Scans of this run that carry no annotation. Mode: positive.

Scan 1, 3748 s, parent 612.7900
#m/z	интенсивность [%]
133.0860	6
137.1326	8
149.0233	6
157.1223	17
175.1330	41
227.2005	58
228.2040	7
233.1747	17
235.2416	6
285.0097	16
299.0616	9
313.2731	10
325.2736	8
327.2890	100
341.3030	7
355.0697	12
577.5174	10
579.5344	87

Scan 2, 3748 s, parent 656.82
#m/z	интенсивность [%]
157.1221	8
175.1330	24
227.2004	19
233.1745	9
252.2685	13
264.2684	53
265.2518	15
265.2726	8
266.2553	3
270.2789	6
282.2789	100
283.2824	20
300.2893	37
301.2923	8
620.5980	18
621.6016	9
638.6087	16
639.6128	11

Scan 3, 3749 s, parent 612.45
#m/z	интенсивность [%]
137.1324	8
149.0234	8
151.1480	6
157.1224	15
175.1329	40
227.2004	55
228.2043	7
233.1746	16
239.0944	8
285.0088	18
286.0094	7
299.0616	12
313.2735	10
325.2730	10
327.2890	100
355.0692	13
577.5206	14
579.5342	90

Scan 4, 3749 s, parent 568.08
#m/z	интенсивность [%]
123.1170	15
135.1168	3
137.1324	6
149.0233	5
157.1223	4
175.1329	7
227.2004	18
239.2367	13
257.2475	8
285.2422	9
311.2575	4
313.2733	100
314.2765	13
325.2734	19
326.2765	5
341.3045	10
551.5032	26
552.5053	7

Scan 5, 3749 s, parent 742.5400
#m/z	интенсивность [%]
157.1223	33
167.0556	18
175.1329	84
184.0733	30
223.0634	17
225.0428	44
227.2002	21
233.1745	41
239.0945	16
285.0093	85
299.0613	100
300.0619	32
301.0597	16
344.9744	19
355.0693	46
359.0280	55
360.0286	20
413.2657	22

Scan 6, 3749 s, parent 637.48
#m/z	интенсивность [%]
133.0861	8
149.0233	26
157.1223	43
159.1380	10
171.1015	9
175.1329	100
176.1364	12
227.2001	9
233.1745	43
251.1856	7
260.2363	15
261.2401	10
291.2157	12
367.2687	9
447.2937	7
505.3336	9
563.3745	7
621.4146	8

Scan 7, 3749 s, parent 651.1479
#m/z	интенсивность [%]
149.0233	13
157.1223	42
158.1259	4
159.1377	9
171.1376	8
175.1329	100
176.1363	13
227.2004	15
233.1745	42
234.1781	4
242.2473	4
264.2679	4
291.2156	11
309.2268	4
309.2784	11
343.0544	12
359.0248	4
367.2679	4

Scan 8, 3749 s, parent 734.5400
#m/z	интенсивность [%]
157.1222	27
175.1330	62
184.0733	100
187.0752	28
223.0634	38
225.0426	85
226.0430	27
227.1999	25
233.1744	26
285.0089	61
286.0094	24
287.0070	26
299.0614	97
300.0620	44
301.0592	38
355.0697	38
357.0684	24
359.0274	38

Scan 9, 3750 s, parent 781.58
#m/z	интенсивность [%]
175.1329	100
176.1362	9
225.0428	10
227.2004	39
228.2042	9
233.1745	44
255.2316	21
291.2164	10
299.0604	15
301.1402	9
393.2971	93
413.2657	43
447.2905	10
505.3337	11
563.3759	13
621.4202	13
679.4606	12
737.4997	11

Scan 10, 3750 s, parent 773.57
#m/z	интенсивность [%]
175.1329	42
176.1361	5
184.0734	100
185.0770	4
225.0421	4
233.1746	19
283.2637	7
285.0084	5
291.2160	5
299.0609	7
311.2939	7
355.0700	4
383.2031	6
413.2660	9
414.2696	4
505.3340	4
563.3745	4
621.4205	4

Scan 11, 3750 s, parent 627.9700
#m/z	интенсивность [%]
133.0862	2
149.0235	19
157.1224	10
175.1330	25
176.1366	3
227.2005	100
228.2038	15
233.1743	10
313.2764	4
325.2744	2
327.2909	3
355.0713	2
591.5337	2
593.5505	2

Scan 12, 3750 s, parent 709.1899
#m/z	интенсивность [%]
149.0234	11
157.1224	39
159.1380	9
175.1329	100
176.1365	10
184.0735	10
227.2005	45
228.2039	7
233.1745	45
234.1779	6
291.2160	10
541.3820	11
543.3963	15
597.4433	41
598.4471	19
599.4584	47
653.5040	8
655.5197	7

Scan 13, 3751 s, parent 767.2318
#m/z	интенсивность [%]
159.1381	11
167.0340	23
175.1330	100
176.1364	12
185.0808	21
199.1688	10
225.0432	11
227.2005	20
233.1746	49
234.1774	6
247.2048	6
255.2316	7
285.0093	9
291.2126	8
299.0612	17
307.2625	7
355.0688	7
359.0282	8

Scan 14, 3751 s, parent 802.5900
#m/z	интенсивность [%]
167.0338	8
168.0373	3
171.0051	3
175.1330	11
184.0734	25
189.0158	5
227.2006	6
233.1747	4
299.0621	2
301.1409	27
302.1461	4
359.0280	2
413.2660	100
414.2696	20

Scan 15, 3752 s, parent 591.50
#m/z	интенсивность [%]
133.0856	14
149.0240	16
149.0597	19
157.1224	38
175.1328	78
233.1749	31
239.0948	21
285.0095	80
291.1133	12
299.0612	33
313.2731	12
347.1764	14
355.0699	41
385.2277	15
418.9932	9
554.5134	9
589.5195	21
591.4969	100

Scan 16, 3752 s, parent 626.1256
#m/z	интенсивность [%]
133.0869	2
149.0234	35
157.1223	16
159.1378	3
167.0341	6
175.1329	33
176.1363	3
227.2005	100
233.1747	12
283.2624	3
285.0094	3
291.2168	3
299.0605	3
309.2276	3
313.2738	4
325.2732	6
327.2890	5
339.2881	5

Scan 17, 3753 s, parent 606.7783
#m/z	интенсивность [%]
133.0860	18
149.0233	10
157.1223	42
159.1380	9
169.0262	6
171.1380	7
175.1330	100
176.1363	12
227.2000	11
233.1748	37
234.1779	5
280.2628	7
291.2169	7
294.2784	17
309.2274	6
495.2669	6
505.3337	6
563.3754	6

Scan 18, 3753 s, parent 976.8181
#m/z	интенсивность [%]
71.0863	14
81.0705	2
95.0860	3
149.0234	100
150.0267	8
167.0339	12
313.2736	4

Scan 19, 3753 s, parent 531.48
#m/z	интенсивность [%]
117.0913	15
149.0598	100
150.0631	11
157.1220	5
163.1118	25
164.1155	3
167.0703	7
175.1328	7
177.0883	3
205.1224	7
219.1740	6
235.1688	3
235.9771	4
413.2662	5

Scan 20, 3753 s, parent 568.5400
#m/z	интенсивность [%]
121.1015	2
123.1170	11
137.1325	6
151.1483	3
175.1330	2
221.2268	2
227.2004	6
239.2368	14
257.2472	9
285.2429	4
311.2594	2
313.2734	100
314.2769	19
325.2735	9
326.2771	3
341.3044	5
551.5034	27
552.5068	10

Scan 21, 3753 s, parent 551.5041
#m/z	интенсивность [%]
55.0552	9
57.0344	10
57.0707	100
59.0500	44
67.0550	27
69.0708	21
71.0863	90
72.0895	7
81.0705	47
83.0862	34
85.1018	65
87.0447	8
95.0861	66
97.1019	16
107.0495	14
109.1016	34
123.1169	14
149.0596	7

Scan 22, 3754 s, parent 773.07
#m/z	интенсивность [%]
175.1329	53
176.1364	6
184.0734	100
225.0430	7
227.2001	3
233.1748	26
283.2626	11
291.2159	5
299.0616	7
301.1413	4
307.2628	4
311.2940	9
313.2740	5
355.0700	5
383.2044	5
413.2658	15
414.2681	6
592.6034	7

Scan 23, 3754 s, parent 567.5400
#m/z	интенсивность [%]
123.1171	10
137.1325	5
151.1482	3
175.1331	3
227.2003	5
239.2367	13
257.2469	7
285.2415	3
313.2733	100
325.2733	11
326.2770	2
341.3043	4
551.5032	27

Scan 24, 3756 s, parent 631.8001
#m/z	интенсивность [%]
133.0858	8
149.0233	40
157.1223	44
159.1380	10
175.1329	100
176.1364	10
227.2004	42
228.2039	32
233.1745	44
260.2362	7
291.2162	8
313.2745	13
389.2509	7
413.2651	9
447.2939	9
505.3323	10
563.3798	9
621.4225	8

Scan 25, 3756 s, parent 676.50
#m/z	интенсивность [%]
149.0233	19
157.1222	41
159.1378	9
175.1329	100
176.1361	10
227.2002	8
233.1747	39
251.1852	7
291.2169	7
383.0862	22
439.1481	34
440.1535	11
447.2923	9
505.3339	6
509.2281	13
565.2896	46
566.2922	13
621.4174	9

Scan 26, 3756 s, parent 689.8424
#m/z	интенсивность [%]
149.0232	40
157.1222	40
159.1378	10
175.1328	100
176.1359	9
227.2003	32
233.1744	48
291.2150	8
313.2731	25
327.0773	7
341.3046	12
439.1488	8
447.2933	7
453.2201	7
505.3346	7
551.5015	8
579.2967	10
679.4605	8

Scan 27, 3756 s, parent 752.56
#m/z	интенсивность [%]
157.1223	42
159.1380	10
175.1329	100
176.1365	11
187.0757	9
223.0619	8
225.0431	15
227.2004	56
228.2044	10
233.1745	51
234.1778	7
285.0093	12
291.2149	10
299.0616	21
309.2276	8
355.0690	11
359.0267	9
367.2681	9

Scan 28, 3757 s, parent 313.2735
#m/z	интенсивность [%]
55.0551	10
57.0343	25
57.0707	100
67.0550	14
69.0706	22
71.0862	93
81.0706	32
83.0861	30
85.1018	59
89.0604	16
91.0547	19
95.0860	44
97.1016	14
103.0757	8
109.1015	24
123.1168	9
149.0231	8
313.2735	19

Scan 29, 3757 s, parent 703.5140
#m/z	интенсивность [%]
149.0234	29
157.1224	35
175.1329	100
184.0735	9
225.0428	11
227.2005	31
233.1746	39
285.0096	12
299.0614	15
312.3259	22
313.2728	11
327.0774	32
355.0694	10
359.0287	13
453.2187	30
579.3610	17
621.4173	12
679.4550	9

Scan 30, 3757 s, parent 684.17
#m/z	интенсивность [%]
149.0232	46
157.1222	41
159.1380	10
175.1329	100
225.0433	9
227.1998	9
233.1746	41
255.2322	11
285.0088	12
296.2953	12
355.0704	10
359.0281	23
447.2920	11
460.3614	15
496.2698	15
505.3346	9
621.4163	9
679.4578	11

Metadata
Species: Theonella swinhoei
MS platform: Q Exactive
Preparation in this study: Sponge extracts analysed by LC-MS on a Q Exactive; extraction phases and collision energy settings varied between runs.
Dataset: Theonella swinhoei (white chemotype)
MassIVE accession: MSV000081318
